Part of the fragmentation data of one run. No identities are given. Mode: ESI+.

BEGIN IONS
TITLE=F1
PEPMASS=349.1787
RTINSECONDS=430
95.086 5
131.085 9
135.077 5
171.054 6
172.097 5
175.147 6
179.065 6
180.971 6
189.134 6
191.104 5
210.139 5
214.174 6
223.201 5
230.192 6
235.131 13
236.127 7
242.082 6
270.307 9
289.171 5
291.136 7
303.223 5
349.176 100
END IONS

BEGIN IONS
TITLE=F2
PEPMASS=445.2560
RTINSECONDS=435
68.979 10
139.076 11
207.098 31
210.145 17
218.125 10
219.105 12
233.116 19
240.237 10
243.941 10
247.132 12
253.118 11
300.103 11
317.208 10
347.137 12
356.177 10
365.146 11
377.231 100
378.236 16
388.306 10
412.182 12
412.253 12
443.246 18
END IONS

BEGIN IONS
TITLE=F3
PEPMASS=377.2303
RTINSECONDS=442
150.068 6
163.151 6
186.135 8
203.138 6
207.178 7
232.004 6
255.078 5
277.145 6
279.153 4
280.165 6
285.154 6
287.116 6
288.109 7
295.100 6
315.186 7
328.702 7
350.232 7
358.213 4
375.173 11
375.213 12
377.229 100
END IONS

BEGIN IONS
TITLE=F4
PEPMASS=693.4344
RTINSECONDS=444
134.110 8
177.057 9
190.093 10
221.068 8
234.149 10
245.116 10
247.122 8
258.158 9
259.135 9
271.131 27
272.135 13
273.140 10
317.218 9
327.145 10
341.210 12
357.201 21
359.218 100
360.217 23
361.208 8
361.242 8
375.193 13
484.275 9
END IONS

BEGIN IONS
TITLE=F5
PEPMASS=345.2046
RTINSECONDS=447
107.085 3
117.068 3
129.962 3
142.078 3
148.119 6
149.053 3
154.128 3
173.023 3
208.104 3
234.135 3
237.156 4
247.169 3
253.197 4
262.175 3
286.309 3
301.214 3
303.149 3
315.229 3
323.116 3
342.255 3
343.226 19
345.205 100
END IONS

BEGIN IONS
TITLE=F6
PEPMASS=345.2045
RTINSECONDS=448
121.095 2
122.864 2
139.149 2
147.077 2
164.086 2
183.115 2
202.034 2
215.163 2
241.127 2
261.238 2
263.126 2
264.209 2
296.875 2
301.198 2
322.204 2
324.219 2
327.070 2
329.050 2
329.245 2
341.204 2
343.225 8
345.204 100
END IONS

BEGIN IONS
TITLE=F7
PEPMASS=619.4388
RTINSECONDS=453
107.052 7
165.015 8
165.084 7
186.094 8
229.088 11
241.191 9
259.290 8
261.046 9
277.141 9
289.134 9
321.237 8
333.178 7
397.094 9
432.257 10
433.243 8
478.821 10
484.307 8
487.848 7
545.744 9
577.207 8
617.340 8
619.437 100
END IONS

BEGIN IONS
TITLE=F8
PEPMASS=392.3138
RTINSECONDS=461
109.069 20
109.102 20
166.084 20
167.097 22
176.115 19
181.054 21
188.101 23
220.165 21
221.151 20
221.178 40
223.129 81
224.132 24
275.190 20
279.150 23
285.178 20
298.038 19
319.270 21
328.255 18
345.200 21
374.292 31
390.222 19
392.311 100
END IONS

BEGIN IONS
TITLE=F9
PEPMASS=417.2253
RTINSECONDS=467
107.012 9
123.044 11
153.134 10
178.096 10
219.067 15
219.104 18
233.109 14
247.132 23
248.127 9
261.148 9
263.123 15
263.162 9
282.171 9
285.176 10
291.113 11
319.222 19
331.154 13
337.232 14
338.236 11
372.204 9
386.997 9
417.225 100
END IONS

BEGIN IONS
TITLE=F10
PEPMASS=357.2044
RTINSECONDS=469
147.038 7
152.890 7
153.126 6
203.068 6
207.141 7
231.099 10
271.139 6
271.210 6
272.134 6
286.198 7
292.212 6
318.130 7
331.933 7
332.217 10
332.307 6
333.225 6
336.730 8
341.215 6
355.188 6
355.230 9
355.283 55
357.204 100
END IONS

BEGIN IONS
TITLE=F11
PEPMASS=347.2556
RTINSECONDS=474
120.085 5
159.117 5
161.099 5
163.144 5
179.105 6
187.068 5
203.153 5
204.987 5
219.025 6
229.866 5
235.135 6
237.157 5
251.162 6
253.204 5
281.191 10
301.222 6
309.167 5
327.236 7
329.230 5
332.260 5
345.242 13
347.256 100
END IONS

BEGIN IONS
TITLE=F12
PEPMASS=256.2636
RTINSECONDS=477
99.126 2
100.853 2
125.098 2
135.112 3
139.109 2
141.163 2
147.115 2
172.163 2
188.975 2
194.060 2
201.095 2
208.176 2
213.176 2
229.142 2
231.144 3
232.881 3
237.251 2
238.135 2
240.268 2
254.127 2
256.264 100
END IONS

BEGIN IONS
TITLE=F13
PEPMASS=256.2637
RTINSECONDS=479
95.084 4
102.092 5
103.072 5
116.107 5
117.064 4
121.099 4
128.961 4
150.144 3
154.120 4
157.057 5
158.964 5
161.126 5
165.927 4
176.150 4
190.008 5
197.021 7
212.152 4
213.917 4
229.094 4
234.058 4
254.174 5
256.263 100
END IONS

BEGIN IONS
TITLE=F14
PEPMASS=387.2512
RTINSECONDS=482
123.039 10
167.067 7
181.085 11
204.110 28
205.120 7
213.122 7
217.119 40
218.123 9
220.141 12
221.113 14
236.103 7
257.159 8
258.160 76
269.145 10
273.143 7
275.163 16
299.162 75
300.164 11
329.243 10
341.213 11
369.239 19
387.249 100
END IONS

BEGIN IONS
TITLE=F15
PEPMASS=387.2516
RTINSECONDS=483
135.077 8
178.098 11
203.103 6
204.113 14
217.120 14
221.115 22
258.158 54
259.163 12
287.166 7
288.164 8
298.154 7
299.161 52
300.163 9
315.190 6
317.205 6
341.208 22
342.206 7
358.214 6
369.240 16
370.245 8
385.236 6
387.252 100
END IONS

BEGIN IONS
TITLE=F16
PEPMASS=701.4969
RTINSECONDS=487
52.909 6
153.082 6
165.084 6
175.109 5
176.113 6
223.129 10
224.100 5
234.159 11
235.132 26
236.137 6
249.141 9
254.151 6
275.162 20
276.165 10
337.295 6
345.237 13
346.241 8
361.235 6
362.930 10
363.250 100
364.253 19
635.300 6
END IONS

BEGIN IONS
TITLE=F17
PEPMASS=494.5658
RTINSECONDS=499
220.934 10
226.950 11
232.924 4
240.160 4
271.200 4
281.186 4
288.918 12
289.913 4
307.199 7
311.182 5
356.912 5
365.150 5
367.046 4
381.286 5
437.308 4
448.322 4
455.116 4
476.772 5
477.289 4
477.989 4
491.388 5
494.567 100
END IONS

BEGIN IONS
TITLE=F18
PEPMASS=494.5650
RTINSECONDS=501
166.083 6
207.106 8
226.947 10
267.148 7
284.121 5
288.922 10
310.210 5
311.902 7
359.211 5
361.251 8
362.922 6
381.287 6
405.234 7
407.886 6
430.914 5
445.831 7
470.785 7
492.872 5
494.566 100
END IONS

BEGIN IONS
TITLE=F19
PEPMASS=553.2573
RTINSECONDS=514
128.144 6
195.034 6
198.050 6
226.011 6
235.134 6
285.108 6
348.258 5
365.275 6
419.192 5
439.888 6
460.183 7
476.303 5
491.287 5
508.301 6
516.284 6
523.354 5
551.487 5
553.255 100
END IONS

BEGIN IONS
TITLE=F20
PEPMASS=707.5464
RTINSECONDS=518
110.041 3
123.046 4
176.113 3
177.123 13
177.155 4
194.129 9
195.133 3
209.113 3
223.133 5
226.948 10
227.077 3
263.163 9
264.164 4
282.155 4
285.094 4
309.720 3
347.255 6
363.223 5
365.266 100
366.270 25
367.270 7
385.247 3
END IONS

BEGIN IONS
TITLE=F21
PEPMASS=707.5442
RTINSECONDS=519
138.069 3
158.981 3
163.897 3
177.124 9
191.104 3
195.098 3
206.116 3
211.063 3
217.030 3
226.952 12
235.129 53
236.132 9
263.165 4
265.145 3
287.823 5
341.167 3
365.265 100
366.271 22
371.176 4
385.237 4
466.535 3
621.714 3
END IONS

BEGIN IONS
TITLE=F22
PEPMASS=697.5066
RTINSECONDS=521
149.079 6
157.824 5
177.120 7
212.082 6
220.938 5
230.071 6
235.131 30
236.132 10
236.161 7
249.141 6
289.938 6
297.214 5
347.263 8
355.227 65
355.272 6
356.234 21
357.224 9
365.264 100
366.268 13
366.333 6
494.817 6
566.891 6
END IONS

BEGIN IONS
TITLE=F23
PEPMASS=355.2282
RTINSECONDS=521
127.098 3
165.018 2
203.911 3
253.863 2
261.811 3
273.095 2
273.174 3
288.922 4
295.279 5
313.214 2
313.295 5
314.297 5
331.303 6
332.302 3
335.298 3
336.251 3
337.296 2
341.211 2
353.186 3
353.263 4
353.305 4
355.227 100
END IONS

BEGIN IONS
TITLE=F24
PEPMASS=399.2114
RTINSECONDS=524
149.053 6
194.945 6
217.071 5
228.155 4
261.901 5
262.920 4
263.130 5
273.151 5
289.125 4
301.142 4
306.084 4
315.162 6
357.147 6
381.318 4
388.271 5
397.296 7
399.208 100
END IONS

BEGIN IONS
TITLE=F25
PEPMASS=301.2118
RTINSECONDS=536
94.077 9
98.122 8
151.927 7
160.143 6
173.159 9
183.122 7
217.182 8
235.127 6
239.233 6
240.241 35
247.178 6
257.249 30
258.253 74
259.255 9
260.264 7
276.258 13
277.258 6
285.323 6
292.709 7
299.128 5
299.225 6
301.210 100
END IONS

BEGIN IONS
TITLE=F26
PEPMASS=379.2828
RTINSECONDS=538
147.118 9
149.093 13
168.113 8
207.195 8
219.210 7
236.172 23
239.161 8
251.156 7
258.136 9
265.175 16
277.176 72
278.176 10
279.222 8
291.195 9
295.195 36
301.214 8
313.203 21
331.219 18
361.268 18
362.273 13
375.286 8
379.280 100
END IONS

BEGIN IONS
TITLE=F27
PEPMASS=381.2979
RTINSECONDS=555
107.968 3
109.100 11
110.103 4
127.125 3
130.157 3
158.962 5
184.882 3
210.061 3
226.964 3
237.146 2
239.242 2
249.147 3
261.083 2
265.148 3
269.198 3
301.215 3
302.982 4
305.666 3
325.872 3
365.324 2
379.282 3
381.297 100
END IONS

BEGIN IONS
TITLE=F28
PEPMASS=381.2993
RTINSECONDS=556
105.070 5
109.101 4
111.123 3
123.113 3
127.114 4
159.110 4
159.825 3
183.017 3
213.156 3
226.945 5
243.180 3
253.197 3
267.213 3
313.194 4
337.156 3
338.342 4
340.193 3
353.320 4
363.310 4
365.324 3
373.291 3
381.298 100
END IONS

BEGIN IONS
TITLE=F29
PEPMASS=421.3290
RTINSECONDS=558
176.119 7
177.125 40
185.894 4
195.134 10
207.144 4
250.189 14
251.202 9
255.187 5
262.183 5
266.184 5
267.200 5
278.225 5
291.192 20
292.198 10
295.191 7
319.225 7
361.296 4
362.223 6
391.328 5
403.320 21
404.326 13
421.328 100
END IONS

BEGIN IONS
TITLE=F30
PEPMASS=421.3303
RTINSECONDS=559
149.087 4
151.981 4
177.102 4
177.124 18
193.082 6
216.923 4
221.155 4
231.167 6
250.188 8
277.176 5
278.223 4
279.192 10
290.179 9
291.194 75
292.194 16
293.202 7
319.223 13
335.734 4
403.320 26
404.325 6
419.325 6
421.328 100
END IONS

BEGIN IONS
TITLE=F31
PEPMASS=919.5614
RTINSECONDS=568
182.998 67
185.053 69
226.954 100
229.088 62
249.040 69
275.085 66
292.927 71
420.250 90
496.754 64
504.248 62
564.263 62
566.246 60
566.900 83
659.280 62
677.314 79
789.976 98
790.994 64
811.501 66
917.556 45
END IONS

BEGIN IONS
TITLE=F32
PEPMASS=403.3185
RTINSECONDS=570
153.084 7
162.121 10
170.054 7
191.994 8
200.951 6
209.934 7
213.162 6
226.948 7
239.232 8
251.168 9
259.023 6
264.866 11
270.941 7
327.272 8
343.151 7
356.267 8
365.199 7
370.195 9
383.323 10
385.229 8
400.336 8
403.318 100
END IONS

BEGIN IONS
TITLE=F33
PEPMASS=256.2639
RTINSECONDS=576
109.098 5
111.120 4
157.102 5
160.975 4
178.987 4
188.981 4
215.028 4
215.925 5
226.133 4
232.927 4
233.054 4
237.177 4
241.937 5
243.950 5
245.887 4
254.091 4
254.243 5
256.262 100
END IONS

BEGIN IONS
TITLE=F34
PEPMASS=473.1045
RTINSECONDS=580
116.052 9
128.141 4
129.144 3
151.047 3
158.963 3
172.116 19
173.116 6
174.108 6
207.138 3
226.953 3
252.747 3
286.037 6
336.934 3
368.191 3
437.728 3
442.245 3
453.105 3
470.417 3
470.996 3
471.106 100
471.332 6
473.103 80
END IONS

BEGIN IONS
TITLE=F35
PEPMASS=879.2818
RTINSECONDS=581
98.029 3
116.052 3
172.116 16
173.117 7
174.116 2
190.082 2
265.102 2
269.038 3
286.041 6
287.036 3
288.030 4
406.227 3
438.207 2
468.516 2
471.105 100
472.107 24
473.102 62
474.101 11
474.144 3
475.093 9
475.153 3
489.308 2
END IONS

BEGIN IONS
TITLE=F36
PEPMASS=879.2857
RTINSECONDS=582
116.054 4
151.113 3
172.116 15
173.119 2
174.107 2
226.954 3
286.035 5
288.035 5
290.020 2
291.128 2
467.530 2
471.105 100
471.344 2
472.107 22
473.103 50
474.104 15
475.097 7
475.312 2
476.932 3
667.750 2
733.468 2
877.630 2
END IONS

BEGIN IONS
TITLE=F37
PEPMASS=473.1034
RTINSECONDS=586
116.053 8
172.115 30
172.142 6
173.120 6
174.108 4
193.999 4
200.952 7
206.245 4
237.159 4
252.874 4
263.123 3
267.132 4
268.024 4
269.035 4
290.093 3
383.212 4
395.157 4
429.307 4
456.348 4
471.106 100
471.334 10
473.103 87
END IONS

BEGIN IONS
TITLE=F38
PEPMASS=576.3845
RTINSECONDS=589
177.113 7
180.068 8
253.162 8
262.004 9
288.914 7
306.885 8
353.040 8
437.362 9
442.870 6
443.883 8
484.740 8
510.408 8
550.926 9
565.887 7
573.404 18
573.888 15
573.921 15
574.398 16
576.383 100
END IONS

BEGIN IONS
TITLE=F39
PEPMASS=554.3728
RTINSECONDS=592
158.961 7
222.141 7
226.945 6
249.175 5
303.270 6
325.273 7
336.251 6
353.930 8
468.774 6
473.414 5
488.929 8
533.901 7
543.382 8
543.886 5
544.368 5
551.337 7
551.391 6
551.809 7
551.884 9
551.917 5
552.396 8
554.372 100
END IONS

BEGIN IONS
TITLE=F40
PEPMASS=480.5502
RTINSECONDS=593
149.089 5
153.128 6
158.962 5
220.143 6
233.109 6
239.232 4
244.298 5
261.131 4
307.195 5
329.287 5
382.332 5
392.857 5
411.314 4
439.324 6
443.262 4
450.233 5
460.293 6
463.343 4
478.295 11
480.548 100
END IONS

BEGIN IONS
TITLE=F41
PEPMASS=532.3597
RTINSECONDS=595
105.068 7
122.928 7
226.950 8
329.233 6
330.248 6
393.152 5
408.903 9
461.357 6
465.222 9
465.298 6
509.140 5
521.341 7
521.369 11
522.370 7
529.330 6
529.534 4
529.873 7
530.099 5
530.241 6
530.370 12
530.529 5
532.356 100
END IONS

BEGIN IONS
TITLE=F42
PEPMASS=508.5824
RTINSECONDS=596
109.109 9
158.968 10
192.019 8
240.923 10
242.284 8
303.752 8
329.250 7
342.138 11
382.445 7
397.216 8
410.471 8
447.337 10
465.247 7
471.104 9
490.546 8
492.559 6
506.560 10
508.583 100
END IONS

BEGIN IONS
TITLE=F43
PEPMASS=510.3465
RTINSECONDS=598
158.964 9
184.886 6
184.980 8
252.884 7
306.900 6
358.186 7
359.781 6
365.040 6
373.238 11
440.360 6
463.301 7
470.176 7
471.106 7
481.298 7
499.865 7
500.344 8
507.261 6
507.364 7
508.364 7
508.495 6
508.581 74
510.346 100
END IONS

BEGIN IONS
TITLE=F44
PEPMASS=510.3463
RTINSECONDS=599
135.043 8
158.964 7
216.110 9
226.955 8
254.139 8
264.921 8
308.904 8
373.211 10
410.482 8
415.786 7
461.828 8
463.322 9
466.412 8
489.823 10
492.561 10
499.340 8
500.345 8
507.332 10
507.866 8
508.351 8
508.581 100
510.345 95
END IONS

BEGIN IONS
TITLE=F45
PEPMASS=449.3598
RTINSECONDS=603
177.125 42
188.986 7
195.137 12
235.135 8
264.930 7
278.219 17
279.225 9
293.203 7
294.219 7
307.224 14
318.217 7
319.219 18
320.222 10
321.243 11
381.301 9
390.375 7
431.348 8
432.349 7
446.259 7
446.301 8
446.371 7
449.360 100
END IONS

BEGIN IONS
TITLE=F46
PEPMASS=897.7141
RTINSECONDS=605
192.179 7
270.100 7
284.110 8
299.192 13
315.190 7
329.206 36
341.206 26
342.212 8
446.996 7
453.333 23
466.532 7
471.341 100
472.340 37
473.341 17
475.312 8
512.359 8
515.903 8
575.266 16
578.285 8
629.479 8
661.329 7
897.711 9
END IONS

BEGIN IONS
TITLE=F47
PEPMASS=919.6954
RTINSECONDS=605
135.921 38
158.961 46
226.950 77
315.119 35
329.202 48
336.926 36
341.209 86
342.197 42
430.927 35
453.337 96
466.543 97
467.543 46
493.318 82
613.074 37
657.968 38
678.024 46
702.875 36
789.991 44
805.164 36
848.790 37
902.562 36
919.693 100
END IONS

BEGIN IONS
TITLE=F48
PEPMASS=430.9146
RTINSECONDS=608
158.963 18
207.023 7
226.952 100
227.081 6
227.952 12
228.956 5
229.960 6
278.104 6
313.867 8
314.848 8
334.309 7
359.297 7
362.928 14
397.220 9
416.245 7
428.234 7
428.298 7
428.722 10
429.143 8
429.229 10
429.310 12
END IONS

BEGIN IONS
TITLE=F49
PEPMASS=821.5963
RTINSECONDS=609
221.116 7
226.949 11
235.119 9
242.941 9
287.253 9
313.187 9
324.104 9
362.940 7
383.174 9
384.238 11
414.785 8
425.026 8
430.906 11
469.909 7
473.821 7
481.088 7
494.561 8
619.013 7
641.008 9
721.813 8
819.539 9
821.594 100
END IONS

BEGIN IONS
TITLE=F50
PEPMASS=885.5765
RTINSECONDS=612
301.140 5
320.855 4
410.461 4
413.265 41
414.271 10
415.270 4
442.868 5
492.554 4
494.565 72
495.300 100
495.568 26
496.302 45
496.563 11
497.300 8
498.500 3
513.307 4
516.257 5
655.155 3
821.585 3
882.588 4
883.569 4
885.576 4
END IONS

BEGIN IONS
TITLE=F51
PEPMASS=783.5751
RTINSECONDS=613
158.966 8
226.952 8
239.070 8
301.141 13
306.889 8
308.890 8
349.095 7
369.196 7
374.655 8
393.297 100
394.300 49
395.298 8
397.221 10
413.266 58
414.273 29
430.022 8
461.764 8
495.301 7
651.827 8
671.444 8
700.562 7
781.519 8
END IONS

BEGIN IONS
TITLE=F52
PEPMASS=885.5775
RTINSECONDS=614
158.965 8
171.003 7
226.952 20
411.484 8
413.267 51
414.271 15
415.258 7
473.105 11
475.261 7
479.057 7
488.789 8
494.564 90
495.300 100
495.569 38
496.304 62
496.365 7
496.579 11
497.307 15
500.355 9
522.585 7
533.235 7
885.580 13
END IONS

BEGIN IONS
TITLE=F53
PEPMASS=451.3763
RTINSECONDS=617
138.066 6
177.123 6
179.073 8
184.893 6
196.103 6
217.757 6
244.935 6
256.258 12
269.855 6
271.036 7
301.146 8
319.218 7
320.229 7
348.826 6
371.164 6
381.288 6
382.303 7
413.266 17
428.219 6
428.833 7
449.357 15
451.374 100
END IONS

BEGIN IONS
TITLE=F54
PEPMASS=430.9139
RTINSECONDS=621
101.001 6
147.118 5
156.987 5
158.964 27
184.885 5
226.951 100
227.075 5
227.954 11
245.887 6
250.897 6
252.887 5
253.863 6
289.883 5
294.937 6
298.268 5
335.080 6
383.976 5
427.293 6
428.223 11
428.347 5
429.222 16
429.313 14
END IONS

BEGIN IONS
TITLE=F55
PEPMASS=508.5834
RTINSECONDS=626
158.961 5
184.886 11
226.960 11
227.258 5
249.144 6
256.263 6
256.297 8
281.173 6
306.895 8
324.904 6
439.152 4
439.884 5
471.100 5
485.657 6
491.525 3
505.336 5
506.552 9
506.786 6
508.581 100
END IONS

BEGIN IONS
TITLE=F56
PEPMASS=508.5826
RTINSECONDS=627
157.105 6
190.907 5
226.952 11
257.299 5
283.799 6
285.310 5
306.895 13
321.283 5
327.895 4
329.244 5
392.881 4
408.807 6
413.260 3
414.769 5
467.255 5
468.357 5
506.563 7
508.580 100
END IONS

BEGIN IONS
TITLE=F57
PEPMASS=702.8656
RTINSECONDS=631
158.962 24
226.951 58
242.925 10
317.874 7
362.923 29
362.977 12
385.092 7
430.914 100
431.153 8
431.912 7
432.930 13
466.536 7
498.900 33
499.938 6
503.329 14
566.890 19
616.410 7
622.394 6
634.875 10
650.058 7
699.485 7
702.867 9
END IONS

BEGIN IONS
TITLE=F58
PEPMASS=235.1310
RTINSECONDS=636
122.059 5
135.055 13
138.910 7
140.069 7
166.946 11
179.172 9
210.902 8
219.099 10
220.897 8
235.131 100
END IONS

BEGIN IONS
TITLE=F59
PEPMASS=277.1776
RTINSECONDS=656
99.858 9
100.133 8
129.830 7
179.964 6
194.013 7
236.055 5
237.061 9
254.062 21
254.116 6
256.059 6
275.132 6
275.170 6
277.177 100
END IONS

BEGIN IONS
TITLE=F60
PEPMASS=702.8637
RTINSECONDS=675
158.964 33
159.966 7
173.075 7
219.107 7
226.951 100
235.128 7
359.217 11
362.925 38
430.915 74
431.065 7
431.912 13
495.920 9
498.898 20
499.897 7
500.919 7
523.835 7
566.888 22
589.633 7
633.408 8
651.871 7
656.477 11
699.456 26
END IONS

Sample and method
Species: Cyanobacteria
MS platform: maXis
Preparation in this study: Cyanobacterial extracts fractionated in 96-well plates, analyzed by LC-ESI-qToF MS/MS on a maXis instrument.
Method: LC-ESI-qToF MS/MS, maXis
Dataset: Cyanobacteria
Repository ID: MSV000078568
